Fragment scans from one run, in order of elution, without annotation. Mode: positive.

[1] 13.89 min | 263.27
132.1385 999
245.1538 50
123.0806 32
245.2270 32
245.1171 28
217.1589 27
137.0963 24
245.1903 24
203.1073 23
146.1545 21
175.1121 21
217.1219 20
227.1444 16
121.1012 16

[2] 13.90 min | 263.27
132.1272 999
245.1584 212
217.1082 24
146.1232 23
227.1204 20
205.2209 20
221.1075 18
203.0924 17
167.1711 13
235.1425 12
246.1325 11

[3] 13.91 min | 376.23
359.2204 999
157.1016 513
358.1613 405
99.0683 394
341.0993 386
113.0830 96
316.2080 84
123.0733 79
111.1192 72
109.1171 60
115.1312 57
127.1318 54
313.2621 54
289.2361 53

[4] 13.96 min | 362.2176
345.2426 999
344.2964 405
99.0720 180
113.0620 170
157.0782 134
115.1336 91
123.0382 90
232.1745 85
101.0565 73
327.2374 73
181.2008 64
302.2621 63
111.1150 61
215.1319 60

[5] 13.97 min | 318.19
301.1669 999
157.0303 347
99.0359 218
97.1042 151
169.1226 91
113.0324 87
283.1799 79
101.0931 68
109.0690 68
115.0599 64
243.1515 63
125.1275 61
141.0750 52
127.1330 50

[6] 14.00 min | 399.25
299.1470 999
199.0605 149
399.2491 122
381.2581 81
255.1592 40
353.2910 19
339.1630 15
311.2120 15
269.1473 14
267.0539 12
225.1495 11
273.0686 10

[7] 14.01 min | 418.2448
275.0538 999
127.1058 797
401.2500 632
402.1860 242
148.9865 211
293.2326 167
363.2899 153
359.1856 101
361.2148 80
289.2449 79
331.2587 77
383.4554 72
113.1297 66
141.1516 64

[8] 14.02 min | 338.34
321.3575 999
303.3284 430
320.2381 76
212.2232 48
254.2945 44
226.2078 40
268.2858 38
240.2047 37
282.3105 35
163.1681 27
198.1991 24
184.2249 23
135.1776 21
97.1106 21

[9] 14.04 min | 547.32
529.4053 999
530.3526 685
417.2354 291
487.1991 263
512.3496 186
528.6534 152
489.3862 141
503.3135 140
459.2901 124
511.2227 111
473.2579 110
485.3447 109
305.2972 105
471.2538 98

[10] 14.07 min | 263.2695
132.1384 999
245.1535 50
123.0805 33
245.2264 31
137.0962 31
203.1066 28
245.1169 28
217.1597 27
217.1222 23
245.1897 22
146.1542 21
109.1012 20
175.1119 19
161.1330 17

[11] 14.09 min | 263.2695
132.1211 999
245.1995 205
146.0984 30
217.2329 23
205.2180 22
203.2479 20
123.0970 18
221.0987 15
227.1973 15
151.1694 13
246.1319 11
189.1924 10

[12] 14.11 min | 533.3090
515.3105 999
524.9019 729
516.3575 432
473.3452 222
475.2083 204
403.3536 158
445.3780 136
497.5350 123
489.1719 116
521.9877 112
459.4677 111
433.3609 110
498.4246 109
471.4837 98

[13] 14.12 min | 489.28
471.3554 999
480.8188 778
472.3573 475
327.3362 241
328.3377 195
431.3454 155
429.2651 114
359.3256 112
283.2181 112
401.3579 109
470.4159 95
453.4286 89
445.4821 85
433.3215 79

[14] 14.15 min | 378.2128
360.3232 999
361.1691 781
115.0855 534
99.0471 479
248.0868 466
97.0457 429
157.1566 383
111.1118 274
113.0992 250
101.0844 197
142.1161 162
123.1225 160
318.3364 149
343.0944 148

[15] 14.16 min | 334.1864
317.1953 999
316.2288 571
115.1446 203
149.1695 199
97.0747 195
171.1646 185
141.1261 168
157.1473 167
169.1608 151
298.3622 135
204.1529 124
214.9561 119
167.1464 119
274.2411 116

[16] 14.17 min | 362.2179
345.1519 999
344.3785 423
99.0305 222
157.1359 169
97.1264 142
327.1895 128
113.0487 127
115.0791 120
111.0900 114
243.2412 101
101.0700 83
181.1834 70
123.0852 62
302.2203 59

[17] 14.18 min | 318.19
301.1710 999
157.0713 355
99.0905 239
97.0672 152
300.2445 151
283.2192 117
169.1889 102
113.0429 93
243.2172 82
115.0599 70
109.1086 67
203.1718 50
143.0816 48
165.1318 46

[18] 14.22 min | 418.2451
275.1400 999
401.2902 941
127.0537 738
402.3002 334
85.0571 269
293.1908 257
149.0908 251
361.2968 182
363.1647 172
383.2115 158
331.3264 128
359.3314 99
113.1304 95
141.1758 95

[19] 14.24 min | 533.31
515.4036 999
524.8832 775
516.2829 437
473.2835 285
445.4217 202
475.2535 186
403.3409 182
497.4059 119
345.1343 115
514.5668 107
419.2506 106
459.3700 92
343.1249 92
498.3166 90

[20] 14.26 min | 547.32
529.3282 999
530.3301 466
487.2881 213
417.3445 203
459.3075 176
489.2990 141
538.7031 127
511.4592 120
512.3435 112
415.2466 101
473.3842 96
501.4185 65
361.3399 60
435.3234 58

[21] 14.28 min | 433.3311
127.0903 999
141.1072 975
289.0776 962
275.0675 890
415.2755 691
293.1462 557
416.2411 491
307.2028 397
99.1177 217
375.1165 118
321.0853 84
397.2964 84
149.0354 79
373.2749 69

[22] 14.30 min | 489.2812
471.3901 999
472.2718 552
328.2827 543
327.3040 486
480.9147 471
431.3014 178
359.1245 174
401.3055 152
429.3241 143
470.5607 112
445.3524 103
453.4788 102
443.4473 101
255.1140 97

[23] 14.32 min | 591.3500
573.4021 999
574.3763 827
461.3088 360
531.3970 352
533.4649 256
572.7325 207
547.3619 176
403.0544 162
503.4267 158
529.3801 156
401.2289 153
545.3253 149
556.3509 128
491.3554 114

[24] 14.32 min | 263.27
132.1384 999
245.1535 66
203.1068 29
123.0804 29
217.1596 27
245.2266 26
245.1173 25
137.0966 24
245.1902 23
217.1224 20
109.1011 20
146.1538 19
121.1012 17
123.1171 17

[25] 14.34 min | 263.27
132.1220 999
245.1803 212
205.1922 24
203.0805 23
217.1713 21
227.2293 17
221.1010 15
123.1191 15
246.1633 14
235.1175 13
137.0490 11
175.1429 10
151.1644 10

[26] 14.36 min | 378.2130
360.2792 999
361.2692 773
157.1343 533
115.1021 486
113.0761 422
318.2838 374
123.1586 336
101.1340 286
141.1339 269
111.1208 255
248.1886 251
343.1063 235
231.1499 147
109.1166 144

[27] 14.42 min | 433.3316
275.0785 999
141.1263 925
127.0809 894
289.1887 750
85.1010 580
293.1617 414
416.2556 393
415.3503 382
307.1737 359
99.0957 221
149.0046 98
375.3976 77
373.2143 73
321.0075 72

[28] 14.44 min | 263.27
132.1384 999
245.1533 57
245.1170 29
245.2272 25
123.0805 25
217.1592 25
245.1900 21
203.1066 20
137.0963 18
109.1009 16
121.1012 16
175.1126 15
146.1541 14
133.1012 14

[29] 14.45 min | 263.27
132.1477 999
245.1934 215
146.1799 30
217.2453 24
205.2366 23
203.1577 18
227.1614 16
221.1936 15
151.1729 15
167.1664 14
235.2480 12
246.2439 11

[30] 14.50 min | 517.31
499.3003 999
500.2613 331
387.2399 272
457.2465 210
429.3720 184
443.2787 165
459.2773 157
311.0898 128
255.0921 126
329.2067 122
253.1782 121
327.1343 121
385.3173 106
313.1815 100

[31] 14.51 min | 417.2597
399.3054 999
400.2248 356
329.1519 236
357.2292 121
371.2796 110
359.2076 108
373.2446 105
382.2101 90
381.2575 89
297.2584 82
255.0567 68
343.2139 67
313.1530 64
286.9728 62

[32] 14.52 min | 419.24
275.1239 999
401.2456 864
127.1002 583
402.2536 420
363.3256 300
293.1848 291
149.0888 283
331.3167 158
383.2966 144
361.3376 135
261.2334 120
359.2238 101
289.1935 95
345.2427 82

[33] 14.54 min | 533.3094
515.4031 999
524.8213 707
516.3197 347
475.2548 306
403.1550 286
473.2716 273
445.3374 249
497.2980 132
459.2372 121
457.3077 119
487.3879 106
498.3552 85
343.2447 85
471.3133 85

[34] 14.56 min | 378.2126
360.3515 999
361.1413 877
99.0356 532
97.1205 412
115.1177 403
157.1508 383
113.1254 368
141.0447 330
248.1161 322
111.1014 309
101.1014 304
342.2980 182
343.2116 170
318.2939 134

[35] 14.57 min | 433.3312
289.1650 999
275.1404 931
141.1067 889
127.1193 706
85.1140 485
415.3312 335
416.3600 335
293.1757 269
307.2118 236
149.0974 117
373.3949 49
375.2160 45
303.2198 43
387.4141 40

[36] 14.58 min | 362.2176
345.1943 999
344.3333 355
99.1324 209
113.1029 160
115.0926 158
157.1406 151
232.0971 148
97.1021 142
123.1049 113
101.1399 98
327.1992 82
111.0978 71
302.1909 71
304.1899 65

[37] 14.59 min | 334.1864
317.1540 999
316.1922 771
97.1253 328
101.0752 325
113.0442 258
169.0956 240
149.0879 202
109.0357 184
157.1248 179
123.1407 166
215.1273 155
171.1360 153
115.1463 134
167.1939 127

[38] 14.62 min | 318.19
301.1602 999
157.0547 378
99.0554 257
97.0588 153
113.0253 126
283.0472 117
169.1063 93
242.9981 83
115.1359 75
101.1055 72
109.1332 67
155.0940 64
127.1136 59
183.1122 51

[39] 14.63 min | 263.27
132.1384 999
245.1537 57
245.1172 25
123.0805 23
245.2257 22
245.1898 20
137.0965 20
217.1600 20
146.1545 18
203.1070 17
217.1230 16
123.1169 15
227.1436 14
109.1014 13

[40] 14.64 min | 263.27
132.1142 999
245.1702 204
205.0584 21
217.1367 19
203.1272 19
167.2166 15
227.1320 14
246.2093 13
235.2016 13
221.1455 13

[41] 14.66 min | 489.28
471.3451 999
480.8127 697
472.2747 549
328.3387 169
431.0461 155
401.4530 144
429.3061 144
359.2510 129
454.3269 97
470.2376 95
453.3134 94
357.2693 90
443.3474 82
211.0921 78

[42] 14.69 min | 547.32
529.3204 999
530.3197 608
417.2018 322
512.3038 168
538.8135 140
511.3263 138
459.3499 133
487.3374 123
489.3086 122
503.3701 89
471.2986 87
501.5323 80
415.2848 73
473.3146 73

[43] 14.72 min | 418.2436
401.2659 999
275.1311 850
127.0860 662
402.2152 346
293.1108 295
149.1037 265
359.1796 202
363.2038 198
331.2824 172
383.2786 122
361.2483 118
375.2834 110
373.1684 110
261.1583 107

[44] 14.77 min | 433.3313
289.1483 999
275.1244 992
141.1500 873
127.1065 865
416.2870 364
415.3536 341
293.1561 257
307.2791 235
99.0710 226
149.0652 116
375.1755 79
288.1883 70
373.3692 56
387.3593 45

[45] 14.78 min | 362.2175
345.2102 999
344.3224 461
157.1122 203
113.1434 161
97.1051 146
101.0612 127
302.2664 99
111.1094 97
123.0945 94
260.1884 90
298.9479 72
232.2202 66
327.2407 64
285.3329 62

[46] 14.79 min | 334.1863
317.2495 999
316.2201 727
169.1534 376
171.1898 289
97.0800 263
167.2033 204
157.1489 182
109.1417 172
115.1263 156
215.2483 152
99.0501 146
123.1476 128
299.1918 122
111.1290 114

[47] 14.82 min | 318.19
301.1536 999
157.0779 423
99.0154 234
300.3224 169
97.1045 131
283.1930 109
169.0799 97
113.0751 83
243.1572 79
101.1047 77
115.1323 68
109.0979 66
127.1399 55
123.1578 49

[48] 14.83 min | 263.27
132.1385 999
245.1535 55
245.1170 27
245.2265 26
217.1592 25
123.0804 23
245.1907 21
203.1070 20
217.1227 18
221.1175 17
137.0961 15
146.1542 15
109.1009 14
113.0600 13

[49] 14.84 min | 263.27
132.1265 999
245.1943 186
146.1043 26
217.1999 21
203.1620 19
205.2309 18
246.2320 16
227.2180 14
235.2450 12

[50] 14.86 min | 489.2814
471.3702 999
480.8099 497
472.3278 358
401.2672 206
431.3109 188
359.1939 134
429.3068 124
453.3837 109
443.4136 91
454.3398 84
445.2730 78
283.2269 76
327.2970 72
415.3092 61

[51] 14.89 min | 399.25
299.1518 999
199.0789 152
381.3130 82
255.2269 21
353.3195 17
267.1476 15
363.3133 14
311.1860 13
225.0658 13
269.1178 10

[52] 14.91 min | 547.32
529.4481 999
530.3414 599
417.2585 314
459.3641 225
487.2828 224
489.2724 135
528.5729 118
427.2361 110
327.2471 99
512.2477 93
511.3639 89
503.3703 87
485.3936 85
305.0930 85

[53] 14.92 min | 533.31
515.3806 999
524.9457 794
516.3019 637
473.2422 263
475.2378 262
445.4155 254
403.2243 221
343.2515 159
489.3954 143
497.5102 121
457.2875 119
255.1137 114
456.2526 112
498.3833 106

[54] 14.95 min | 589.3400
571.3803 999
572.2639 473
459.3206 388
529.3303 387
531.2162 363
501.3016 332
570.5424 304
401.2090 182
399.2960 176
475.2146 172
554.3582 170
403.2628 163
515.2216 150
273.1866 145

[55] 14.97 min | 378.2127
360.2896 999
361.2577 709
99.1217 475
141.1480 281
101.1400 276
113.0492 267
157.1400 260
248.2255 240
231.1615 192
159.1888 174
318.2256 162
123.1531 159
343.2541 157
290.1130 119

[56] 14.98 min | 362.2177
345.2130 999
344.3369 314
97.1118 195
99.1134 176
101.0891 113
113.0701 112
115.1128 96
123.0759 87
327.2256 82
232.2590 80
181.1149 64
125.0994 56
153.1838 56
141.1216 49

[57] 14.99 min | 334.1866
316.2487 999
317.2695 994
97.1247 290
101.1089 284
113.1301 262
167.1444 244
171.1318 244
99.0390 240
169.1247 234
215.1628 223
299.1381 205
115.0599 194
109.1143 190
123.1400 148

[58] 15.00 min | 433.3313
275.1200 999
289.1416 995
433.3375 670
127.1036 593
141.1042 573
416.2671 418
415.3491 327
293.1874 193
307.2043 188
99.0565 176
149.0279 149
373.2200 60
322.9180 59
321.0736 55

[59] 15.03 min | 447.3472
141.1146 999
308.1753 809
290.1087 737
431.2076 622
142.1431 506
307.1232 490
289.1048 452
85.0811 415
99.1303 329
430.4055 286
318.2346 247
169.0906 191
413.3146 170
157.1717 123

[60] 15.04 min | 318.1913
301.1644 999
157.0633 342
99.0511 202
300.3315 152
169.1254 95
283.1740 81
113.1446 71
115.1317 66
243.2264 66
109.1205 52
123.1021 50
101.1413 43
111.0353 42
125.0762 40

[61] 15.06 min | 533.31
515.4666 999
524.9285 794
516.3287 476
473.2858 347
475.2734 295
403.2756 272
514.7703 240
445.4013 187
497.4742 186
343.0679 146
498.3618 124
487.3744 118
489.3906 110
457.3936 109

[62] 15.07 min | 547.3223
529.4440 999
530.4179 587
417.2625 276
487.2388 236
489.2660 202
528.6931 193
511.3369 141
485.5352 103
538.8690 102
512.2861 101
459.2835 93
503.3007 88
471.3563 87
473.4151 86

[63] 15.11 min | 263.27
132.1384 999
245.1540 57
245.2261 26
123.0807 24
245.1182 24
137.0961 21
217.1588 18
205.1219 18
146.1543 18
203.1069 18
217.1228 17
151.0761 17
109.1011 16
123.1167 16

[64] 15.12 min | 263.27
132.1081 999
245.1532 201
205.2007 25
227.2426 18
203.1776 18
221.1396 16
123.1203 15
217.2038 15
246.2288 14
235.1762 13
151.1557 10

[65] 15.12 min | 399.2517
199.0732 999
299.1623 222
143.0106 205
101.0960 128
98.9840 99
381.3146 79
267.1202 71
125.0000 64
123.0418 61
243.0995 47
213.0548 42
195.0991 34
181.0837 34
209.0791 33

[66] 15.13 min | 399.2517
299.1679 999
199.0771 135
381.3069 69
255.1815 23
311.1732 18
353.4074 14
267.1772 13
339.2866 13
269.1389 12
363.3349 11

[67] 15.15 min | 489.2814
471.3448 999
480.8263 678
472.2542 492
429.3821 212
431.2368 192
470.6711 190
401.2144 172
453.3490 168
359.1885 164
415.2768 132
445.2810 125
454.3299 110
328.2195 106
327.1490 97

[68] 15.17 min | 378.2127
361.2892 999
360.2742 779
115.0637 470
157.0723 452
248.1338 440
97.1259 365
111.1069 271
113.1217 266
123.1477 223
159.1303 186
318.3055 178
101.1193 173
142.1494 163
336.3785 159

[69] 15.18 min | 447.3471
141.0992 999
290.1257 675
308.1718 671
142.1177 489
289.0571 469
85.1108 421
307.1637 419
431.2395 283
447.3484 275
430.4553 129
100.0770 117
318.2607 79
413.1859 77
169.1048 67

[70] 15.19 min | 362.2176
345.1425 999
344.1769 364
98.9702 254
157.1212 171
97.0446 170
123.1425 100
113.1392 98
110.9661 87
302.1858 68
320.1611 58
232.2167 57
115.1339 53
101.0706 53
327.2961 50

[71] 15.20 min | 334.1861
317.1137 999
316.2460 934
101.0653 377
169.1300 273
97.0555 258
167.1763 248
115.0988 215
157.1683 211
149.0943 207
215.1118 197
112.9555 181
274.3040 176
299.2194 153
99.0751 120

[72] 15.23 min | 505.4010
487.3997 999
488.3082 490
445.2677 264
469.3585 197
470.3869 143
461.2028 138
496.9539 128
447.3128 122
417.3248 120
375.2339 94
443.4507 81
123.0684 79
441.5373 70
460.5402 63

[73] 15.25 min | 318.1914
301.0163 999
157.0557 324
99.0699 172
97.0675 119
115.0778 96
283.1701 85
169.1200 68
113.0431 66
109.1113 51
125.0936 49
101.0541 49
243.1462 46
203.0281 46
143.1013 42

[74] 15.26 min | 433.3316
275.1082 999
289.1998 869
416.2615 677
141.0804 662
127.0287 637
415.3313 445
85.1201 381
149.0179 301
99.1108 217
307.2922 195
293.1718 178
397.2308 125
387.3633 109
320.8899 86

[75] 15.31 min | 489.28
471.4117 999
480.9054 814
472.3672 515
401.2202 220
429.2882 207
431.3531 153
359.1769 149
328.4058 130
470.5679 120
443.3518 117
453.3695 115
415.3311 86
255.1971 79
445.3524 76

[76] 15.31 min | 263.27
132.1385 999
245.1537 58
245.1168 29
123.0804 27
137.0964 25
245.2273 24
203.1069 23
245.1915 21
146.1544 18
217.1581 18
151.0758 17
123.1170 16
227.1438 16
121.1013 15

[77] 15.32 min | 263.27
132.1047 999
245.1117 186
217.2140 26
146.1785 24
205.1709 23
203.1196 21
221.1661 16
235.1556 16
123.0751 15
227.2477 15
246.1557 14
151.1510 13
109.1249 11

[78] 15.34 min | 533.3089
515.4192 999
524.8253 720
516.3127 453
403.2269 372
473.3474 343
445.3354 273
497.4866 219
475.3936 202
498.4589 171
343.2740 168
525.4550 120
487.3208 117
457.2305 113
489.5053 110

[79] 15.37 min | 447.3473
141.1419 999
290.1899 773
308.2056 534
142.1566 492
289.2337 459
307.2258 308
99.1259 291
431.3665 138
430.5128 84
149.0784 54
83.1053 52
413.2951 50
169.2069 41
318.2200 40

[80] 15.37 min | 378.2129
360.3089 999
361.1270 602
113.1163 465
97.1152 411
99.0504 376
157.0809 282
115.0123 277
111.1339 255
141.1422 226
101.1165 198
248.1419 185
318.3257 165
123.1131 142
155.0820 125

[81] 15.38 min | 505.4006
487.3499 999
488.4243 408
469.2737 202
447.1910 199
445.4598 181
459.3936 158
461.4080 156
417.2925 114
497.0078 93
431.3058 92
401.2930 83
359.1748 80
443.2979 74
446.4704 73

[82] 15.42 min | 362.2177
345.2788 999
344.3963 420
99.1381 220
101.1412 145
113.0980 120
327.3024 118
157.1028 106
115.0835 94
302.2541 75
181.1882 71
141.1507 66
343.3509 51
230.7904 50
295.1891 47

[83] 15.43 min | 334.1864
317.2325 999
316.1661 812
97.0830 353
101.1106 250
115.0951 243
171.1595 202
112.9656 191
169.1295 185
109.0745 181
167.1170 169
157.1527 159
274.1810 135
299.2154 135
99.0898 129

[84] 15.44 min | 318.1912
301.1528 999
157.0595 392
99.0421 201
97.0656 156
243.0724 101
113.0532 91
283.1521 89
169.1427 87
115.0816 76
101.1027 74
123.0824 63
127.0630 63
109.0738 58
95.0490 55

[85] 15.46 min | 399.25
299.1474 999
199.0575 143
381.2673 81
255.1036 21
353.2845 18
225.0120 15
311.1377 13
269.0374 12
267.1822 10

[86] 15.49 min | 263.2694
132.1384 999
245.1533 44
123.0806 28
245.1174 26
137.0964 23
146.1541 21
121.1014 20
217.1218 20
217.1594 20
203.1073 19
245.2267 19
123.1170 18
109.1013 17
245.1897 17

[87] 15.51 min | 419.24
401.2727 999
275.1501 673
127.0791 490
402.3059 273
363.2024 202
293.2715 185
331.3206 152
149.0002 150
359.3042 140
289.1336 128
383.3542 127
85.1035 111
373.1682 104
261.1338 88

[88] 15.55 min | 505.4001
487.3695 999
488.3283 539
445.3082 429
469.4465 169
447.3757 157
391.2985 153
497.0272 149
470.3248 145
375.2299 133
417.2629 122
443.3837 117
459.3861 98
460.7198 95
405.2442 87

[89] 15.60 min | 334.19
317.1591 999
316.1726 595
299.1778 345
115.0655 327
149.0653 275
215.2150 246
171.1384 227
99.0851 218
113.1224 217
141.1213 185
169.1073 161
111.1322 140
157.0522 139
271.1644 108

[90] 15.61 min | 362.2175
345.2310 999
344.3586 322
99.1025 196
157.1290 140
113.0799 134
97.1006 115
115.1514 96
302.2738 83
101.1322 76
232.2324 71
111.1266 69
327.1701 69
271.0789 67
317.2599 65

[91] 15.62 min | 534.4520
517.3232 999
516.4500 735
525.5085 452
499.2711 423
404.2517 279
475.2900 142
474.2866 142
498.3173 92
123.1340 86
476.3052 78
361.1990 67
439.3444 64
113.0500 63
335.1097 63

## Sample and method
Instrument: LTQ Velos ETD
Method: LC-MS/MS lipidomics positive mode
Run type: blank
Study: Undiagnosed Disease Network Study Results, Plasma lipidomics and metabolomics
